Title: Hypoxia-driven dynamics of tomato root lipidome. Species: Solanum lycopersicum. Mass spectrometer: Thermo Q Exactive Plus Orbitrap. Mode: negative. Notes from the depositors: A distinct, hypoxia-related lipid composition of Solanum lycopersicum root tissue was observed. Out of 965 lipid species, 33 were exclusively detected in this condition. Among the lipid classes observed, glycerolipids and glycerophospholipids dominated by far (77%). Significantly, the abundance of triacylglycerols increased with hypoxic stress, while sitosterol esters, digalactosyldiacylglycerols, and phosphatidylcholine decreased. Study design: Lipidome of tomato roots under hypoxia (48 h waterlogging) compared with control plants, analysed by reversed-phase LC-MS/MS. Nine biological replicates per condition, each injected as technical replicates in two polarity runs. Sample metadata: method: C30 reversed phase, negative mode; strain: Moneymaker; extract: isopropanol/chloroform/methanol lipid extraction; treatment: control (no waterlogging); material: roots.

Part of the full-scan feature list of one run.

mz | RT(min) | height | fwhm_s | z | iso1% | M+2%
158.892 | 34.32 | 1.0e5 | 21 | - | - | -
113.023 | 34.46 | 3.3e5 | 28 | - | - | -
112.945 | 34.59 | 2.6e5 | 18 | - | - | -
112.980 | 34.62 | 3.0e5 | 41 | - | - | -
527.467 | 34.62 | 2.2e5 | 412 | - | - | -
158.892 | 34.62 | 8.6e4 | 8 | - | - | -
520.910 | 34.65 | 1.3e5 | 329 | - | - | -
128.034 | 34.70 | 8.1e4 | 274 | - | - | -
113.024 | 34.78 | 2.4e5 | 21 | - | - | -
139.003 | 34.78 | 8.0e4 | 516 | - | - | -
499.436 | 34.81 | 1.7e5 | 415 | - | - | -
162.019 | 34.81 | 1.6e5 | 640 | - | - | -
207.836 | 34.97 | 1.6e5 | 349 | - | - | -
112.980 | 35.05 | 3.3e5 | 62 | - | - | -
145.086 | 35.11 | 1.6e5 | 503 | - | - | -
112.998 | 35.11 | 9.0e4 | 28 | - | - | -
158.892 | 35.13 | 9.3e4 | 32 | - | - | -
583.530 | 35.22 | 1.4e5 | 378 | - | - | -
112.980 | 35.38 | 3.2e5 | 52 | - | - | -
112.945 | 35.38 | 2.6e5 | 26 | - | - | -
113.023 | 35.46 | 3.4e5 | 29 | - | - | -
132.922 | 35.51 | 4.8e5 | 21 | - | - | -
158.892 | 35.57 | 1.1e5 | 21 | - | - | -
112.998 | 35.57 | 8.6e4 | 21 | - | - | -
152.034 | 35.62 | 1.8e5 | 595 | - | - | -
119.106 | 35.62 | 1.2e5 | 689 | - | - | -
176.912 | 35.68 | 8.3e4 | 6 | - | - | -
112.945 | 35.78 | 2.7e5 | 15 | - | - | -
112.980 | 35.81 | 3.2e5 | 36 | - | - | -
132.922 | 35.84 | 4.7e5 | 50 | - | - | -
113.024 | 35.87 | 3.3e5 | 10 | - | - | -
112.946 | 35.89 | 2.5e5 | 6 | - | - | -
158.892 | 35.97 | 9.2e4 | 10 | - | - | -
112.990 | 36.03 | 1.4e5 | 346 | - | - | -
124.990 | 36.05 | 1.3e5 | 650 | - | - | -
112.997 | 36.08 | 8.6e4 | 19 | - | - | -
100.932 | 36.16 | 3.8e5 | 88 | - | - | -
139.006 | 36.16 | 8.1e4 | 446 | - | - | -
176.912 | 36.22 | 1.1e5 | 11 | - | - | -
158.892 | 36.27 | 1.4e5 | 24 | - | - | -
528.470 | 36.27 | 9.1e4 | 396 | - | - | -
112.946 | 36.35 | 2.7e5 | 13 | - | - | -
112.998 | 36.35 | 9.0e4 | 45 | - | - | -
556.501 | 36.38 | 8.8e4 | 232 | - | - | -
112.980 | 36.43 | 3.2e5 | 47 | - | - | -
113.023 | 36.51 | 3.6e5 | 63 | - | - | -
112.980 | 36.51 | 3.3e5 | 26 | - | - | -
158.892 | 36.62 | 1.1e5 | 16 | - | - | -
176.912 | 36.65 | 8.3e4 | 11 | - | - | -
132.922 | 36.68 | 4.7e5 | 36 | - | - | -
611.561 | 36.95 | 1.2e5 | 367 | - | - | -
112.980 | 37.00 | 3.3e5 | 47 | - | - | -
112.946 | 37.00 | 2.6e5 | 6 | - | - | -
113.024 | 37.00 | 2.5e5 | 8 | - | - | -
176.912 | 37.06 | 1.2e5 | 11 | - | - | -
158.892 | 37.11 | 1.1e5 | 26 | - | - | -
173.117 | 37.16 | 7.9e4 | 496 | - | - | -
113.023 | 37.19 | 3.5e5 | 29 | - | - | -
132.922 | 37.27 | 4.6e5 | 11 | - | - | -
158.892 | 37.35 | 1.0e5 | 21 | - | - | -
132.922 | 37.43 | 4.8e5 | 16 | - | - | -
112.998 | 37.49 | 8.3e4 | 24 | - | - | -
112.945 | 37.62 | 3.0e5 | 28 | - | - | -
354.216 | 37.62 | 9.8e4 | 414 | - | - | -
112.998 | 37.62 | 9.0e4 | 13 | - | - | -
112.980 | 37.65 | 3.6e5 | 45 | - | - | -
144.066 | 37.65 | 1.8e5 | 645 | - | - | -
103.039 | 37.68 | 2.3e5 | 1074 | - | - | -
483.212 | 37.68 | 1.3e5 | 269 | 1 | 30 | -
132.922 | 37.73 | 4.3e5 | 10 | - | - | -
112.988 | 37.73 | 3.6e5 | 402 | - | - | -
555.498 | 37.73 | 2.1e5 | 386 | - | - | -
361.187 | 37.73 | 9.9e4 | 423 | - | - | -
413.897 | 37.73 | 9.9e4 | 410 | - | - | -
597.189 | 37.76 | 1.8e5 | 237 | - | - | -
552.202 | 37.81 | 6.0e5 | 307 | 1 | 19 | -
138.019 | 37.81 | 5.7e5 | 449 | - | - | -
112.988 | 37.81 | 2.8e5 | 341 | - | - | -
182.988 | 37.81 | 9.8e4 | 459 | - | - | -
384.935 | 37.87 | 7.0e5 | 393 | 1 | 8 | -
132.922 | 37.87 | 4.5e5 | 8 | - | - | -
100.932 | 37.87 | 4.0e5 | 41 | - | - | -
194.082 | 37.89 | 3.8e5 | 594 | - | - | -
112.981 | 37.89 | 3.7e5 | 47 | - | - | -
112.946 | 37.89 | 2.7e5 | 36 | - | - | -
113.024 | 37.92 | 2.7e5 | 19 | - | - | -
158.892 | 37.92 | 1.1e5 | 16 | - | - | -
132.922 | 37.97 | 4.5e5 | 10 | - | - | -
353.212 | 38.00 | 3.2e5 | 642 | - | - | -
112.997 | 38.11 | 8.1e4 | 34 | - | - | -
158.892 | 38.14 | 9.1e4 | 8 | - | - | -
112.980 | 38.22 | 3.5e5 | 36 | - | - | -
407.169 | 38.22 | 2.6e5 | 394 | - | - | -
113.023 | 38.27 | 3.3e5 | 8 | - | - | -
112.945 | 38.33 | 2.9e5 | 15 | - | - | -
235.926 | 38.35 | 8.8e5 | 474 | - | - | -
249.978 | 38.35 | 3.9e5 | 487 | - | - | -
112.981 | 38.35 | 3.1e5 | 26 | - | - | -
598.191 | 38.35 | 9.0e4 | 34 | 1 | 21 | -
496.189 | 38.35 | 8.2e4 | 44 | - | - | -
234.929 | 38.38 | 7.8e5 | 13 | - | - | -
230.931 | 38.38 | 6.8e5 | 10 | - | - | -
238.932 | 38.38 | 5.3e5 | 8 | - | - | -
204.940 | 38.38 | 5.3e5 | 49 | - | - | -
232.930 | 38.38 | 4.2e5 | 10 | - | - | -
202.939 | 38.38 | 3.9e5 | 47 | - | - | -
235.931 | 38.38 | 3.8e5 | 8 | - | - | -
198.941 | 38.38 | 3.5e5 | 24 | - | - | -
201.940 | 38.38 | 3.3e5 | 54 | - | - | -
114.988 | 38.38 | 2.7e5 | 351 | - | - | -
203.940 | 38.38 | 2.1e5 | 8 | - | - | -
200.939 | 38.38 | 2.1e5 | 26 | - | - | -
206.942 | 38.38 | 1.8e5 | 88 | - | - | -
303.914 | 38.38 | 1.2e5 | 6 | - | - | -
583.137 | 38.38 | 9.6e4 | 8 | - | - | -
178.888 | 38.38 | 9.4e4 | 18 | - | - | -
112.991 | 38.38 | 9.2e4 | 86 | - | - | -
102.955 | 38.38 | 8.5e4 | 136 | - | - | -
176.887 | 38.38 | 8.0e4 | 18 | - | - | -
371.901 | 38.38 | 7.9e4 | 6 | - | - | -
100.924 | 38.41 | 3.0e5 | 5 | - | - | -
452.923 | 38.41 | 2.9e5 | 6 | - | - | -
196.946 | 38.41 | 1.8e5 | 5 | - | - | -
158.892 | 38.41 | 1.8e5 | 18 | - | - | -
127.036 | 38.41 | 1.7e5 | 10 | - | - | -
157.011 | 38.41 | 1.0e5 | 6 | - | - | -
130.956 | 38.41 | 8.8e4 | 6 | - | - | -
195.992 | 38.43 | 3.4e5 | 6 | - | - | -
125.928 | 38.43 | 2.2e5 | 5 | - | - | -
260.916 | 38.43 | 1.9e5 | 13 | - | - | -
230.986 | 38.43 | 1.9e5 | 8 | - | - | -
261.914 | 38.43 | 1.6e5 | 16 | - | - | -
246.982 | 38.43 | 1.3e5 | 6 | - | - | -
328.904 | 38.43 | 1.0e5 | 6 | - | - | -
164.947 | 38.43 | 9.7e4 | 8 | - | - | -
262.912 | 38.43 | 8.9e4 | 13 | - | - | -
157.900 | 38.46 | 4.8e5 | 8 | - | - | -
176.912 | 38.46 | 2.5e5 | 13 | - | - | -
280.898 | 38.46 | 2.5e5 | 6 | - | - | -
117.924 | 38.46 | 2.2e5 | 5 | - | - | -
116.968 | 38.46 | 1.7e5 | 42 | - | - | -
226.962 | 38.46 | 9.4e4 | 8 | - | - | -
228.906 | 38.49 | 5.6e5 | 11 | - | - | -
312.836 | 38.49 | 4.3e5 | 6 | - | - | -
146.921 | 38.49 | 3.9e5 | 14 | - | - | -
101.923 | 38.49 | 3.2e5 | 22 | - | - | -
328.810 | 38.49 | 2.1e5 | 6 | - | - | -
115.941 | 38.49 | 1.2e5 | 14 | - | - | -
144.927 | 38.49 | 1.2e5 | 50 | - | - | -
159.982 | 38.49 | 1.2e5 | 14 | - | - | -
326.889 | 38.49 | 8.3e4 | 6 | - | - | -
190.888 | 38.51 | 8.6e5 | 18 | - | - | -
224.880 | 38.51 | 8.3e5 | 19 | - | - | -
218.877 | 38.51 | 6.8e5 | 24 | - | - | -
274.896 | 38.51 | 6.2e5 | 14 | - | - | -
184.889 | 38.51 | 5.6e5 | 19 | - | - | -
188.887 | 38.51 | 5.5e5 | 19 | - | - | -
159.893 | 38.51 | 4.8e5 | 32 | - | - | -
160.892 | 38.51 | 4.4e5 | 35 | - | - | -
156.894 | 38.51 | 4.1e5 | 34 | - | - | -
242.906 | 38.51 | 3.9e5 | 11 | - | - | -
186.887 | 38.51 | 3.8e5 | 18 | - | - | -
189.888 | 38.51 | 3.8e5 | 21 | - | - | -
192.890 | 38.51 | 3.7e5 | 19 | - | - | -
158.892 | 38.51 | 2.7e5 | 8 | - | - | -
161.893 | 38.51 | 2.3e5 | 38 | - | - | -
115.923 | 38.51 | 2.2e5 | 51 | - | - | -
275.896 | 38.51 | 1.4e5 | 13 | - | - | -
116.969 | 38.51 | 1.3e5 | 11 | - | - | -
201.849 | 38.51 | 1.2e5 | 14 | - | - | -
245.824 | 38.51 | 1.2e5 | 10 | - | - | -
290.866 | 38.51 | 1.1e5 | 14 | - | - | -
243.906 | 38.51 | 1.0e5 | 10 | - | - | -
334.855 | 38.54 | 6.2e5 | 14 | - | - | -
417.876 | 38.54 | 6.2e5 | 14 | 1 | 42 | 13
333.856 | 38.54 | 6.0e5 | 14 | - | - | -
330.857 | 38.54 | 5.7e5 | 13 | 1 | 13 | 60
162.892 | 38.54 | 5.6e5 | 35 | - | - | -
187.888 | 38.54 | 5.5e5 | 21 | - | - | -
130.928 | 38.54 | 5.2e5 | 26 | - | - | -
335.856 | 38.54 | 4.2e5 | 14 | - | - | -
102.931 | 38.54 | 2.7e5 | 21 | - | - | -
164.895 | 38.54 | 2.5e5 | 27 | - | - | -
235.085 | 38.54 | 2.2e5 | 10 | - | - | -
101.940 | 38.54 | 2.0e5 | 133 | - | - | -
246.824 | 38.54 | 1.8e5 | 14 | - | - | -
240.825 | 38.54 | 1.4e5 | 10 | - | - | -
161.918 | 38.54 | 1.4e5 | 16 | - | - | -
243.824 | 38.54 | 1.3e5 | 14 | - | - | -
244.823 | 38.54 | 1.3e5 | 14 | - | - | -
371.886 | 38.54 | 1.2e5 | 10 | - | - | -
146.897 | 38.54 | 1.1e5 | 14 | - | - | -
161.885 | 38.54 | 1.0e5 | 18 | - | - | -
415.882 | 38.54 | 9.6e4 | 18 | - | - | -
214.909 | 38.54 | 9.4e4 | 21 | - | - | -
358.826 | 38.54 | 8.7e4 | 16 | - | - | -
140.899 | 38.54 | 8.6e4 | 24 | - | - | -
305.897 | 38.54 | 8.4e4 | 6 | - | - | -
209.849 | 38.54 | 8.3e4 | 13 | - | - | -
116.921 | 38.54 | 8.1e4 | 38 | - | - | -
